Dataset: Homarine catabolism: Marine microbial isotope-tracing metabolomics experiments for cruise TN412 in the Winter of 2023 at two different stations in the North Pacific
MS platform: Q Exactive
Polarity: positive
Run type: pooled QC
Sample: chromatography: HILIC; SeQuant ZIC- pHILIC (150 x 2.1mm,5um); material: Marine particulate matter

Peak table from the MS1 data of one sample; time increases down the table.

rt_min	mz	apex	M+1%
9.48	165.924	6.1e4	-
9.48	225.079	5.0e4	-
9.48	189.114	4.5e4	-
9.48	228.232	4.0e4	-
9.48	114.987	3.8e4	-
9.48	119.942	3.6e4	-
9.49	284.295	7.8e4	-
9.49	414.120	5.8e4	-
9.51	224.095	7.1e4	-
9.53	199.169	4.2e4	-
9.53	226.806	4.1e4	-
9.54	146.081	1.9e5	-
9.54	119.090	1.0e5	-
9.54	288.203	6.3e4	-
9.54	256.166	4.3e4	-
9.54	328.714	3.4e4	-
9.56	136.087	2.4e5	-
9.56	123.067	2.4e5	-
9.56	151.098	2.1e5	-
9.56	154.098	1.9e5	-
9.56	179.093	1.9e5	-
9.56	178.108	1.9e5	-
9.56	117.066	1.9e5	-
9.56	99.067	1.8e5	-
9.56	126.066	1.6e5	-
9.56	193.109	1.4e5	-
9.56	194.104	1.4e5	-
9.56	167.093	1.3e5	-
9.56	175.098	1.3e5	-
9.56	166.098	1.3e5	-
9.56	152.082	1.2e5	-
9.56	114.067	1.2e5	-
9.56	220.119	1.1e5	-
9.56	127.087	1.1e5	-
9.56	208.119	1.1e5	-
9.56	206.104	1.1e5	-
9.56	141.077	1.1e5	-
9.56	165.077	1.1e5	-
9.56	202.109	1.0e5	-
9.56	131.082	9.5e4	-
9.56	109.076	9.0e4	-
9.56	156.078	8.4e4	-
9.56	225.983	8.3e4	-
9.56	148.087	7.9e4	-
9.56	217.119	7.5e4	-
9.56	115.087	7.3e4	-
9.56	142.098	7.2e4	-
9.56	161.082	6.9e4	-
9.56	116.107	6.8e4	-
9.56	141.066	6.0e4	-
9.56	164.082	5.3e4	-
9.56	89.080	4.3e4	-
9.56	109.040	3.8e4	-
9.56	159.076	3.6e4	-
9.56	186.124	3.6e4	-
9.56	260.197	3.5e4	-
9.56	199.038	3.4e4	-
9.56	304.249	3.4e4	-
9.57	240.109	1.5e5	-
9.57	149.117	7.2e4	-
9.57	257.267	4.3e4	-
9.57	536.526	4.2e4	-
9.57	60.058	3.8e4	-
9.57	434.618	3.8e4	-
9.57	356.067	3.7e4	-
9.57	93.045	3.7e4	-
9.59	330.712	7.1e4	-
9.59	222.112	3.4e4	-
9.60	117.068	5.7e4	-
9.60	414.162	5.4e4	-
9.60	442.192	5.2e4	-
9.60	337.983	3.8e4	-
9.62	170.118	6.4e4	-
9.62	121.040	5.5e4	-
9.62	238.094	4.5e4	-
9.62	368.098	3.5e4	-
9.62	89.060	3.2e4	-
9.64	192.123	1.7e5	-
9.64	260.113	1.2e5	-
9.64	196.097	8.6e4	-
9.64	268.796	4.5e4	-
9.64	270.794	3.1e4	-
9.65	113.000	3.3e4	-
9.67	175.058	3.6e4	-
9.67	164.890	3.1e4	-
9.68	158.118	1.8e5	-
9.68	117.068	1.3e5	-
9.68	140.107	4.0e4	-
9.68	121.088	4.0e4	-
9.68	414.197	3.1e4	-
9.70	122.085	1.8e5	-
9.70	194.118	1.4e5	-
9.70	316.188	6.1e4	-
9.70	424.104	6.0e4	-
9.70	262.091	4.5e4	-
9.70	121.081	4.1e4	-
9.70	354.099	3.5e4	-
9.71	366.051	2.6e5	-
9.71	411.109	4.7e4	-
9.71	142.052	4.5e4	-
9.73	166.065	9.2e4	-
9.73	173.082	6.3e4	-
9.73	146.076	4.9e4	-
9.73	248.860	4.5e4	-
9.73	250.858	4.3e4	-
9.73	207.069	3.4e4	-
9.73	232.860	3.4e4	-
9.73	245.150	3.2e4	-
9.74	140.082	3.0e5	-
9.74	137.082	2.8e5	-
9.74	97.077	2.7e5	-
9.74	122.072	2.4e5	-
9.74	123.067	1.6e5	-
9.74	136.087	1.5e5	-
9.74	151.098	1.5e5	-
9.74	149.082	1.4e5	-
9.74	179.093	1.3e5	-
9.74	126.066	1.3e5	-
9.74	154.098	1.2e5	-
9.74	99.067	1.2e5	-
9.74	163.098	1.2e5	-
9.74	170.092	1.1e5	-
9.74	155.093	1.1e5	-
9.74	193.109	1.0e5	-
9.74	138.066	9.8e4	-
9.74	175.098	9.8e4	-
9.74	194.104	9.6e4	-
9.74	165.114	9.5e4	-
9.74	166.098	9.4e4	-
9.74	202.109	9.1e4	-
9.74	208.119	8.9e4	-
9.74	153.077	8.9e4	-
9.74	167.093	8.7e4	-
9.74	152.082	8.3e4	-
9.74	128.082	8.2e4	-
9.74	176.093	7.7e4	-
9.74	169.109	7.4e4	-
9.74	141.077	7.3e4	-
9.74	156.077	7.1e4	-
9.74	165.077	7.1e4	-
9.74	139.098	6.9e4	-
9.74	181.109	6.8e4	-
9.74	146.092	6.2e4	-
9.74	244.095	6.1e4	-
9.74	142.061	5.3e4	-
9.74	206.104	4.5e4	-
9.74	138.078	4.4e4	-
9.74	230.862	3.6e4	-
9.74	215.103	3.6e4	-
9.74	180.088	3.3e4	-
9.74	216.124	3.2e4	-
9.76	102.067	2.0e5	-
9.76	81.045	9.7e4	-
9.76	130.098	5.3e4	-
9.76	178.098	4.7e4	-
9.76	338.824	4.3e4	-
9.76	116.002	3.7e4	-
9.77	112.062	2.0e5	-
9.77	80.050	1.0e5	-
9.77	96.056	6.5e4	-
9.77	96.045	6.4e4	-
9.77	120.056	5.1e4	-
9.77	225.079	4.7e4	-
9.77	336.826	4.7e4	-
9.77	172.097	3.2e4	-
9.79	97.040	6.1e4	-
9.79	120.066	5.4e4	-
9.79	170.058	4.1e4	-
9.79	270.854	3.9e4	-
9.79	85.051	3.8e4	-
9.79	380.875	3.2e4	-
9.81	191.074	7.8e4	-
9.81	174.039	6.4e4	-
9.81	329.280	3.4e4	-
9.81	156.102	3.1e4	-
9.82	284.099	1.2e5	-
9.82	187.108	6.1e4	-
9.84	309.041	2.5e5	-
9.84	306.081	1.4e5	-
9.84	318.900	4.5e4	-
9.84	272.852	4.2e4	-
9.85	95.050	8.4e4	-
9.85	358.880	6.3e4	-
9.85	212.033	5.5e4	-
9.85	340.882	5.4e4	-
9.85	250.051	5.1e4	-
9.87	123.067	2.5e5	-
9.87	151.098	2.4e5	-
9.87	136.087	2.3e5	-
9.87	179.093	2.0e5	-
9.87	149.082	1.7e5	-
9.87	274.910	1.6e5	-
9.87	138.066	1.5e5	-
9.87	175.098	1.4e5	-
9.87	226.937	1.4e5	-
9.87	111.092	1.2e5	-
9.87	108.056	1.2e5	-
9.87	141.077	1.1e5	-
9.87	167.093	1.1e5	-
9.87	228.069	1.0e5	-
9.87	161.082	9.5e4	-
9.87	234.134	9.0e4	-
9.87	236.113	8.7e4	-
9.87	166.046	8.5e4	-
9.87	162.929	8.1e4	-
9.87	124.051	7.4e4	-
9.87	173.082	7.2e4	-
9.87	252.144	6.8e4	-
9.87	107.061	4.7e4	-
9.87	296.918	4.0e4	-
9.87	227.114	3.8e4	-
9.87	129.957	3.6e4	-
9.87	256.059	3.2e4	-
9.88	234.918	2.6e5	-
9.88	165.068	6.9e4	-
9.88	186.113	6.2e4	-
9.88	268.893	4.7e4	-
9.90	144.102	1.9e5	-
9.90	146.980	8.8e4	-
9.90	294.952	6.7e4	-
9.90	144.928	3.5e4	-
9.90	193.095	3.1e4	-
9.91	235.081	6.7e4	-
9.93	141.051	3.0e5	-
9.93	85.077	2.9e5	-
9.93	106.087	2.9e5	-
9.93	186.944	2.9e5	18
9.93	151.098	2.7e5	-
9.93	168.946	2.6e5	-
9.93	154.098	2.6e5	-
9.93	126.066	2.6e5	-
9.93	113.071	2.6e5	-
9.93	155.093	2.5e5	-
9.93	130.098	2.4e5	-
9.93	120.972	2.3e5	-
9.93	116.082	2.2e5	-
9.93	179.093	2.2e5	-
9.93	170.092	2.2e5	-
9.93	128.082	2.0e5	-
9.93	169.108	2.0e5	-
9.93	100.076	1.9e5	-
9.93	99.067	1.9e5	-
9.93	141.077	1.8e5	-
9.93	178.108	1.7e5	-
9.93	89.072	1.7e5	-
9.93	145.097	1.7e5	-
9.93	114.066	1.7e5	-
9.93	193.109	1.7e5	-
9.93	163.098	1.7e5	-
9.93	181.108	1.6e5	-
9.93	208.119	1.6e5	-
9.93	115.087	1.6e5	-
9.93	139.098	1.6e5	-
9.93	152.082	1.6e5	-
9.93	100.025	1.6e5	-
9.93	167.093	1.6e5	-
9.93	127.087	1.5e5	-
9.93	103.087	1.5e5	-
9.93	131.082	1.5e5	-
9.93	156.077	1.5e5	-
9.93	146.093	1.5e5	-
9.93	166.098	1.5e5	-
9.93	165.114	1.5e5	-
9.93	111.092	1.4e5	-
9.93	100.051	1.4e5	-
9.93	113.082	1.3e5	-
9.93	146.076	1.2e5	-
9.93	126.103	1.2e5	-
9.93	96.958	1.2e5	-
9.93	220.119	1.2e5	-
9.93	87.056	1.2e5	-
9.93	157.097	1.1e5	-
9.93	60.045	1.1e5	-
9.93	292.908	1.1e5	-
9.93	165.077	1.1e5	-
9.93	158.093	1.1e5	-
9.93	168.113	1.0e5	-
9.93	142.061	9.0e4	-
9.93	184.108	8.9e4	-
9.93	137.984	8.8e4	-
9.93	141.066	7.4e4	-
9.93	69.045	6.8e4	-
9.93	132.077	5.6e4	-
9.93	231.135	5.6e4	-
9.93	117.103	5.3e4	-
9.93	143.049	4.8e4	-
9.93	85.040	4.8e4	-
9.93	125.091	4.2e4	-
9.93	100.087	3.9e4	-
9.93	198.124	3.9e4	-
9.93	72.045	3.9e4	-
9.93	130.061	3.6e4	-
9.93	103.051	3.6e4	-
9.93	173.092	3.3e4	-
9.93	127.062	3.2e4	-
9.94	82.014	2.4e5	-
9.94	202.922	9.1e4	-
9.94	360.324	3.5e4	-
9.94	128.071	3.2e4	-
9.94	219.047	3.2e4	-
9.96	303.155	1.4e5	-
9.96	109.081	6.6e4	-
9.96	324.077	6.2e4	-
9.96	292.877	5.6e4	-
9.96	139.050	5.2e4	-
9.96	246.135	3.9e4	-
9.96	89.108	3.2e4	-
9.96	222.113	3.1e4	-
9.98	177.058	2.5e5	-
9.98	146.081	1.9e5	-
9.98	172.133	1.1e5	-
9.98	353.936	5.9e4	-
9.98	112.175	4.6e4	-
9.98	84.012	4.1e4	-
9.98	114.128	3.5e4	-
9.99	152.074	1.0e5	-
10.01	134.106	1.0e5	-
10.01	341.104	5.9e4	-
10.01	204.910	4.9e4	-
10.01	210.058	4.7e4	-
10.02	174.149	2.9e5	-
10.02	259.148	5.9e4	-
10.02	284.197	5.1e4	-
10.02	297.049	5.0e4	-
10.02	105.045	5.0e4	-
10.04	257.153	5.4e4	-
10.05	138.974	8.2e4	-
10.05	313.176	5.9e4	-
10.05	67.042	4.4e4	-
10.05	219.048	3.7e4	-
10.07	137.082	2.6e5	-
10.07	122.072	2.3e5	-
10.07	161.063	1.7e5	-
10.07	126.066	1.5e5	-
10.07	119.069	1.5e5	-
10.07	145.088	6.5e4	-
10.07	134.071	5.9e4	-
10.07	259.130	5.7e4	-
10.07	343.295	4.7e4	-
10.07	218.150	4.6e4	-
10.07	91.042	3.4e4	-
10.08	155.011	1.3e5	-
10.08	98.985	1.1e5	-
10.08	138.907	8.0e4	-
10.08	196.865	7.0e4	-
10.08	75.100	5.6e4	-
10.08	226.108	5.3e4	-
10.08	170.048	4.9e4	-
10.08	115.123	4.9e4	-
10.08	256.166	4.3e4	-
10.10	251.991	1.8e5	-
10.10	176.093	1.0e5	-
10.10	198.862	6.9e4	-
10.10	241.004	5.0e4	-
10.10	258.939	5.0e4	-
10.10	336.326	4.9e4	-
10.10	383.400	4.5e4	-
10.10	257.267	3.8e4	-
10.10	312.782	3.8e4	-
10.11	116.017	6.1e4	-
10.11	244.118	6.0e4	-
10.11	115.095	4.7e4	-
10.11	254.824	4.6e4	-
10.11	118.050	4.1e4	-
10.11	290.788	3.8e4	-
10.13	131.709	9.6e4	-
10.13	132.497	8.5e4	-
10.13	189.123	7.7e4	-
10.13	292.036	7.5e4	-
10.13	251.985	6.2e4	-
10.13	220.133	5.8e4	-
10.13	314.779	5.0e4	-
10.14	144.079	2.8e5	-
10.14	124.042	1.7e5	-
10.14	93.070	1.2e5	-
10.14	349.994	4.9e4	-
10.14	60.058	4.7e4	-
10.14	352.741	4.3e4	-
10.14	183.085	4.2e4	-
10.14	199.169	3.9e4	-
10.14	123.967	3.4e4	-
10.14	98.060	3.3e4	-
10.16	272.134	2.3e5	-
10.16	255.107	1.8e5	-
10.16	136.076	1.2e5	-
10.16	95.050	1.2e5	-
10.16	184.073	8.0e4	-
10.16	93.055	7.5e4	-
10.16	142.086	6.8e4	-
10.16	350.744	4.8e4	-
10.16	316.898	4.6e4	-
10.16	187.144	4.3e4	-
10.16	234.185	4.1e4	-
10.16	215.088	4.1e4	-
10.16	72.045	3.4e4	-
10.16	88.051	3.4e4	-
10.17	151.042	1.1e5	-
10.17	203.053	8.6e4	-
10.17	109.102	4.1e4	-
10.17	176.868	4.0e4	-
